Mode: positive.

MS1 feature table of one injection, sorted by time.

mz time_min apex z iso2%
89.060 2.60 5.6e4 - -
477.091 2.60 5.0e4 - -
906.597 2.60 4.3e4 - -
257.185 2.60 4.1e4 - -
529.095 2.62 4.2e5 1 -
524.139 2.62 3.9e5 1 -
228.086 2.62 1.3e5 - -
197.128 2.62 9.3e4 - -
172.080 2.62 9.2e4 - -
213.160 2.62 9.0e4 - -
90.091 2.62 6.6e4 - -
887.561 2.62 5.3e4 - -
234.061 2.62 4.0e4 - -
165.102 2.62 4.0e4 - -
491.061 2.65 1.2e5 - -
100.076 2.65 1.1e5 - -
175.123 2.65 4.5e4 - -
523.088 2.68 9.8e4 - -
487.158 2.68 7.2e4 - -
524.083 2.68 5.0e4 - -
127.050 2.70 4.6e5 - -
528.098 2.70 1.0e5 - -
184.133 2.70 8.0e4 - -
386.253 2.70 4.9e4 - -
708.543 2.70 4.0e4 - -
189.059 2.73 1.1e5 - -
223.092 2.73 1.0e5 - -
332.331 2.75 2.7e5 - -
491.081 2.75 1.4e5 - -
84.620 2.75 8.8e4 - -
543.066 2.75 5.2e4 - -
157.097 2.75 4.6e4 - -
486.126 2.78 4.6e5 1 -
157.061 2.78 3.2e5 - -
208.154 2.78 1.6e5 - -
485.129 2.78 1.2e5 - -
396.113 2.78 7.1e4 - -
513.063 2.78 5.2e4 - -
152.100 2.78 5.1e4 - -
213.123 2.78 4.4e4 - -
859.601 2.78 4.4e4 - -
202.180 2.80 1.7e5 - -
298.096 2.80 1.1e5 - -
142.086 2.80 4.8e4 - -
473.070 2.80 4.8e4 - -
327.066 2.80 4.7e4 - -
187.054 2.80 4.2e4 - -
228.232 2.80 4.1e4 - -
228.048 2.83 3.2e5 - -
443.059 2.83 1.8e5 - -
467.119 2.83 1.4e5 - -
305.303 2.83 1.4e5 - -
110.024 2.83 1.3e5 - -
259.042 2.83 8.5e4 - -
269.074 2.83 7.5e4 - -
199.144 2.83 7.3e4 - -
496.147 2.83 5.1e4 - -
301.216 2.83 4.9e4 - -
206.066 2.85 4.4e5 - -
328.050 2.85 8.8e4 - -
74.060 2.85 5.8e4 - -
183.113 2.85 5.7e4 - -
442.063 2.85 5.1e4 - -
252.107 2.85 4.1e4 - -
222.061 2.88 1.9e5 - -
244.042 2.88 8.7e4 - -
161.044 2.88 8.4e4 - -
536.189 2.88 5.9e4 - -
253.191 2.88 5.3e4 - -
409.113 2.90 2.6e5 - -
497.068 2.90 9.0e4 - -
104.034 2.90 6.5e4 - -
509.128 2.90 5.5e4 - -
591.205 2.90 5.5e4 - -
346.076 2.93 4.6e5 - -
537.185 2.93 1.8e5 - -
415.065 2.93 1.1e5 - -
188.128 2.93 8.1e4 - -
541.216 2.93 7.8e4 - -
775.639 2.93 5.3e4 - -
596.160 2.93 5.1e4 - -
131.082 2.93 5.1e4 - -
169.097 2.93 5.1e4 - -
229.082 2.93 4.8e4 - -
357.087 2.93 4.8e4 - -
86.060 2.93 4.3e4 - -
175.090 2.93 4.1e4 - -
447.091 2.96 2.5e5 1 -
155.082 2.96 1.9e5 - -
204.050 2.96 1.7e5 - -
290.069 2.96 1.6e5 - -
454.099 2.96 1.4e5 - -
542.152 2.96 1.3e5 - -
248.113 2.96 1.1e5 - -
479.131 2.96 7.9e4 - -
289.102 2.96 6.7e4 - -
230.102 2.96 6.5e4 - -
176.055 2.96 6.2e4 - -
302.243 2.96 6.1e4 - -
455.178 2.96 5.5e4 - -
367.134 2.96 4.7e4 - -
355.063 2.96 4.7e4 - -
386.129 2.96 4.4e4 - -
721.591 2.96 4.2e4 - -
185.128 2.96 4.2e4 - -
441.139 2.98 3.0e5 - -
218.066 2.98 1.7e5 - -
264.107 2.98 1.7e5 - -
255.170 2.98 8.5e4 - -
446.095 2.98 7.7e4 - -
233.915 2.98 6.8e4 - -
469.073 2.98 6.8e4 - -
574.104 2.98 4.4e4 - -
289.055 2.98 4.2e4 - -
198.185 2.98 4.2e4 - -
510.124 3.01 2.5e5 1 -
170.118 3.01 1.8e5 - -
246.097 3.01 1.7e5 - -
515.079 3.01 1.7e5 - -
160.060 3.01 8.4e4 - -
369.102 3.01 8.2e4 - -
103.955 3.01 6.8e4 - -
170.092 3.01 6.1e4 - -
167.093 3.01 5.9e4 - -
235.913 3.01 5.6e4 - -
198.076 3.03 4.4e5 1 -
216.050 3.03 9.6e4 - -
184.108 3.03 7.4e4 - -
261.060 3.03 6.1e4 - -
142.123 3.03 5.8e4 - -
531.053 3.03 4.5e4 - -
368.118 3.06 5.2e4 - -
172.060 3.08 5.5e4 - -
234.097 3.11 4.5e5 - -
216.087 3.11 8.0e4 - -
180.066 3.11 6.0e4 - -
381.131 3.13 3.7e5 - -
346.093 3.13 2.4e5 - -
246.061 3.13 1.3e5 - -
350.124 3.13 1.2e5 - -
350.037 3.13 1.1e5 - -
428.106 3.13 9.9e4 - -
380.134 3.13 9.3e4 - -
562.427 3.13 9.0e4 - -
187.108 3.13 5.9e4 - -
480.198 3.13 5.4e4 - -
434.057 3.16 2.2e5 - -
422.145 3.16 1.4e5 - -
587.141 3.16 1.3e5 - -
364.104 3.16 1.2e5 - -
540.154 3.16 9.9e4 - -
177.056 3.16 8.8e4 - -
508.076 3.16 8.6e4 - -
396.130 3.16 7.8e4 - -
254.037 3.16 7.7e4 - -
384.119 3.16 5.9e4 - -
627.172 3.16 5.8e4 - -
483.167 3.18 4.4e5 - -
271.064 3.18 4.1e5 - -
435.054 3.18 3.8e5 1 -
133.049 3.18 3.6e5 - -
277.015 3.18 3.6e5 - -
288.119 3.18 3.2e5 - -
294.099 3.18 3.0e5 - -
255.033 3.18 3.0e5 - -
330.084 3.18 2.8e5 - -
366.155 3.18 2.8e5 - -
412.125 3.18 2.1e5 - -
588.138 3.18 1.9e5 - -
422.157 3.18 1.9e5 - -
239.175 3.18 1.8e5 - -
567.135 3.18 1.7e5 - -
249.077 3.18 1.7e5 - -
347.054 3.18 1.4e5 - -
398.145 3.18 1.4e5 - -
129.035 3.18 1.3e5 - -
628.169 3.18 1.2e5 - -
276.076 3.18 1.2e5 - -
231.067 3.18 1.2e5 - -
352.121 3.18 1.1e5 - -
461.358 3.18 1.1e5 - -
368.099 3.18 1.1e5 - -
159.046 3.18 9.8e4 - -
412.161 3.18 8.0e4 - -
187.041 3.18 7.9e4 - -
539.158 3.18 7.9e4 - -
365.088 3.18 7.6e4 - -
237.023 3.18 7.1e4 - -
453.152 3.18 7.1e4 - -
141.035 3.18 7.0e4 - -
246.170 3.18 6.4e4 - -
417.081 3.18 5.5e4 - -
353.062 3.18 5.5e4 - -
250.093 3.18 4.9e4 - -
193.002 3.18 4.5e4 - -
343.130 3.21 4.2e5 1 -
157.170 3.21 2.3e5 - -
347.144 3.21 2.0e5 - -
523.205 3.21 1.3e5 - -
447.130 3.21 1.1e5 - -
342.134 3.21 1.1e5 - -
240.086 3.21 1.0e5 - -
465.152 3.21 1.0e5 - -
219.067 3.21 9.7e4 - -
539.201 3.21 7.8e4 - -
404.101 3.21 7.2e4 - -
137.071 3.21 7.0e4 - -
151.060 3.21 7.0e4 - -
326.151 3.21 6.3e4 - -
226.092 3.21 5.2e4 - -
278.087 3.23 6.6e4 - -
393.158 3.23 6.1e4 - -
457.147 3.23 5.8e4 - -
485.092 3.23 5.5e4 - -
187.071 3.26 4.3e5 - -
201.087 3.26 4.1e5 - -
512.159 3.26 2.1e5 1 -
275.087 3.26 1.6e5 - -
509.190 3.26 1.5e5 - -
201.056 3.26 1.1e5 - -
207.074 3.26 1.1e5 - -
232.081 3.26 1.0e5 - -
425.129 3.26 9.9e4 - -
327.047 3.26 7.8e4 - -
541.216 3.26 7.8e4 - -
432.096 3.26 6.5e4 - -
254.087 3.26 6.2e4 - -
161.044 3.26 5.7e4 - -
183.076 3.26 5.5e4 - -
214.180 3.26 5.0e4 - -
202.071 3.28 3.9e5 - -
486.089 3.28 1.1e5 - -
375.049 3.28 1.0e5 - -
440.156 3.28 7.9e4 - -
149.071 3.28 7.7e4 - -
228.123 3.28 5.0e4 - -
163.075 3.28 4.9e4 - -
259.062 3.31 9.9e4 - -
178.071 3.31 9.4e4 - -
164.092 3.31 7.2e4 - -
74.060 3.31 4.8e4 - -
457.097 3.33 1.8e5 - -
318.087 3.33 1.5e5 - -
222.097 3.33 1.3e5 - -
300.055 3.33 9.9e4 - -
426.104 3.33 8.3e4 - -
381.057 3.33 6.4e4 - -
287.056 3.33 6.2e4 - -
360.109 3.33 6.2e4 - -
663.453 3.33 4.7e4 - -
152.071 3.36 2.5e5 - -
95.060 3.36 2.2e5 - -
358.079 3.36 1.7e5 - -
245.076 3.36 1.6e5 - -
146.118 3.36 1.5e5 - -
271.044 3.36 1.3e5 - -
394.150 3.36 1.3e5 - -
312.077 3.36 1.3e5 - -
372.130 3.36 8.8e4 - -
462.053 3.36 8.3e4 - -
142.050 3.36 7.2e4 - -
357.087 3.36 4.7e4 - -
458.093 3.39 3.4e5 - -
169.061 3.39 2.2e5 - -
340.104 3.39 1.8e5 - -
397.113 3.39 1.3e5 - -
463.049 3.39 1.3e5 - -
497.190 3.39 1.0e5 - -
260.076 3.39 9.5e4 - -
128.042 3.39 9.3e4 - -
139.050 3.39 7.2e4 - -
439.136 3.39 7.1e4 - -
453.200 3.39 7.1e4 - -
200.055 3.39 6.6e4 - -
224.128 3.39 6.2e4 - -
299.200 3.39 6.1e4 - -
188.018 3.39 5.1e4 - -
510.163 3.39 4.9e4 - -
649.083 3.39 4.9e4 - -
271.074 3.41 3.5e5 - -
167.082 3.41 3.1e5 - -
127.087 3.41 2.8e5 - -
168.123 3.41 7.0e4 - -
219.098 3.41 6.7e4 - -
273.060 3.41 4.9e4 - -
214.071 3.44 3.1e5 - -
276.019 3.44 7.9e4 - -
123.100 3.44 6.3e4 - -
289.072 3.46 4.4e5 - -
288.076 3.46 1.1e5 - -
131.034 3.46 8.3e4 - -
270.315 3.46 7.3e4 - -
292.989 3.46 5.4e4 - -
345.060 3.46 5.1e4 - -
244.081 3.46 4.4e4 - -
168.066 3.49 1.8e5 - -
174.076 3.49 1.3e5 - -
262.092 3.49 7.2e4 - -
150.055 3.49 6.6e4 - -
272.077 3.49 5.5e4 - -
230.066 3.49 4.4e4 - -
302.243 3.51 6.0e4 - -
280.102 3.51 5.4e4 - -
156.066 3.51 5.0e4 - -
731.605 3.51 4.3e4 - -
343.063 3.54 1.2e5 - -
130.059 3.54 4.4e4 - -
150.076 3.56 2.0e5 - -
231.097 3.56 1.5e5 - -
339.108 3.56 6.3e4 - -
457.303 3.56 6.0e4 - -
243.097 3.56 5.6e4 - -
245.194 3.56 5.5e4 - -
306.099 3.56 5.0e4 - -
150.113 3.59 1.3e5 - -
531.053 3.59 5.6e4 - -
111.055 3.59 5.5e4 - -
86.060 3.59 5.0e4 - -
90.066 3.59 4.2e4 - -
155.107 3.61 4.3e4 - -
180.077 3.64 2.6e5 - -
488.178 3.64 7.7e4 - -
539.200 3.64 6.4e4 - -
508.076 3.64 6.0e4 - -
155.045 3.64 5.5e4 - -
129.102 3.64 5.1e4 - -
217.064 3.66 2.9e5 - -
180.076 3.66 8.3e4 - -
169.097 3.66 6.5e4 - -
164.067 3.66 5.4e4 - -
537.166 3.66 5.4e4 - -
221.071 3.66 4.6e4 - -
496.146 3.66 4.5e4 - -
442.099 3.69 9.5e4 - -
271.092 3.69 9.1e4 - -
218.102 3.69 8.0e4 - -
310.112 3.69 6.9e4 - -
75.055 3.69 5.9e4 - -
457.146 3.69 5.9e4 - -
125.090 3.69 5.7e4 - -
213.123 3.69 5.0e4 - -
366.119 3.71 2.7e5 - -
141.066 3.71 6.4e4 - -
371.315 3.71 5.3e4 - -
229.154 3.71 4.5e4 - -
99.055 3.71 4.3e4 - -
180.078 3.74 3.9e5 - -
343.113 3.74 1.7e5 - -
337.128 3.74 1.3e5 - -
144.066 3.74 8.9e4 - -
180.093 3.76 2.9e5 - -
252.107 3.76 2.2e5 - -
420.094 3.76 9.9e4 - -
88.039 3.76 8.8e4 - -
213.087 3.76 6.0e4 - -
183.094 3.76 5.6e4 - -
664.209 3.76 5.1e4 - -
686.191 3.79 7.0e4 - -
394.114 3.79 6.4e4 - -
250.092 3.79 5.5e4 - -
340.123 3.79 4.7e4 - -
93.021 3.79 4.4e4 - -
180.150 3.81 1.9e5 - -
249.071 3.81 9.6e4 - -
663.452 3.81 5.1e4 - -
225.196 3.81 4.7e4 - -
180.079 3.84 4.3e5 - -
72.044 3.84 2.6e5 - -
181.084 3.84 2.3e5 - -
650.193 3.84 9.4e4 - -
672.176 3.84 7.4e4 - -
180.061 3.84 6.5e4 - -
289.103 3.84 6.0e4 - -
220.081 3.86 1.9e5 - -
632.183 3.86 1.4e5 - -
518.188 3.86 7.8e4 - -
74.060 3.86 7.6e4 - -
200.092 3.86 7.5e4 - -
384.130 3.86 5.2e4 - -
432.237 3.86 5.0e4 - -
542.152 3.86 4.4e4 - -
350.134 3.86 4.4e4 - -
206.083 3.89 1.5e5 - -
497.142 3.89 8.2e4 - -
462.074 3.89 7.4e4 - -
887.562 3.89 6.3e4 - -
778.572 3.89 6.2e4 - -
87.510 3.89 5.5e4 - -
139.087 3.89 5.4e4 - -
368.424 3.89 4.5e4 - -
722.509 3.89 4.5e4 - -
180.080 3.91 4.6e5 - -
180.095 3.91 4.5e5 - -
434.312 3.91 3.4e5 - -
481.194 3.91 2.5e5 - -
180.066 3.91 1.4e5 - -
421.335 3.91 1.2e5 - -
176.139 3.91 1.0e5 - -
84.620 3.91 9.9e4 - -
457.303 3.91 8.6e4 - -
